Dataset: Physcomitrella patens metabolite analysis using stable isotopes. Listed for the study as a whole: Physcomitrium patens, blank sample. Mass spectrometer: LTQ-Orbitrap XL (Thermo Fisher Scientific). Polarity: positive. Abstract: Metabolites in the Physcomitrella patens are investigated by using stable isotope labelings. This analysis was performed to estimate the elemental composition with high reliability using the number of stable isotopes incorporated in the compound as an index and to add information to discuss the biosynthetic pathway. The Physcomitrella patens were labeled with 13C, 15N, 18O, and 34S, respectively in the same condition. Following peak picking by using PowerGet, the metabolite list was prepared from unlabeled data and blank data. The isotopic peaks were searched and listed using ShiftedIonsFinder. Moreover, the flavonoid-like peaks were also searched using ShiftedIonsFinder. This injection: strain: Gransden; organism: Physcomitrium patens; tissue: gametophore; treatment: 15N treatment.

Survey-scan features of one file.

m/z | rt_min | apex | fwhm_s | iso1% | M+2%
188.645 | 21.65 | 3.3e4 | 16 | - | -
562.062 | 21.65 | 3.2e4 | 10 | - | -
436.182 | 21.65 | 3.1e4 | 12 | - | -
428.213 | 21.65 | 3.0e4 | 5 | - | -
578.362 | 21.65 | 2.9e4 | 10 | - | -
289.441 | 21.65 | 2.9e4 | 6 | - | -
198.008 | 21.65 | 2.8e4 | 9 | - | -
229.156 | 21.65 | 2.8e4 | 9 | - | -
694.256 | 21.65 | 2.7e4 | 5 | - | -
188.605 | 21.65 | 2.7e4 | 12 | - | -
437.041 | 21.67 | 7.6e4 | 10 | - | -
537.183 | 21.67 | 6.6e4 | 8 | 20 | -
578.293 | 21.67 | 4.8e4 | 5 | - | -
199.014 | 21.67 | 4.6e4 | 10 | - | -
413.066 | 21.67 | 4.6e4 | 10 | - | -
644.067 | 21.67 | 3.5e4 | 7 | - | -
436.053 | 21.67 | 3.1e4 | 10 | - | -
219.528 | 21.69 | 1.9e5 | 10 | 20 | -
370.062 | 21.69 | 1.9e5 | 7 | 27 | -
479.103 | 21.69 | 1.8e5 | 6 | 17 | -
325.092 | 21.69 | 1.7e5 | 8 | 22 | -
397.022 | 21.69 | 1.5e5 | 10 | 15 | -
541.110 | 21.69 | 1.3e5 | 6 | 43 | -
685.198 | 21.69 | 1.2e5 | 6 | - | -
1081.213 | 21.69 | 1.2e5 | 6 | 51 | 15
573.145 | 21.69 | 1.0e5 | 6 | - | -
289.071 | 21.69 | 1.0e5 | 7 | 16 | -
231.050 | 21.69 | 8.9e4 | 8 | - | -
461.093 | 21.69 | 8.4e4 | 6 | - | -
367.060 | 21.69 | 8.2e4 | 12 | - | -
739.277 | 21.69 | 7.9e4 | 9 | 30 | -
1044.320 | 21.69 | 7.0e4 | 6 | 51 | -
307.081 | 21.69 | 6.9e4 | 8 | - | -
362.076 | 21.69 | 6.6e4 | 6 | - | -
211.542 | 21.69 | 6.2e4 | 10 | 21 | -
365.084 | 21.69 | 5.6e4 | 10 | - | -
249.061 | 21.69 | 5.2e4 | 13 | - | -
709.156 | 21.69 | 5.1e4 | 7 | - | -
738.110 | 21.69 | 4.9e4 | 8 | - | -
619.236 | 21.69 | 4.3e4 | 7 | - | -
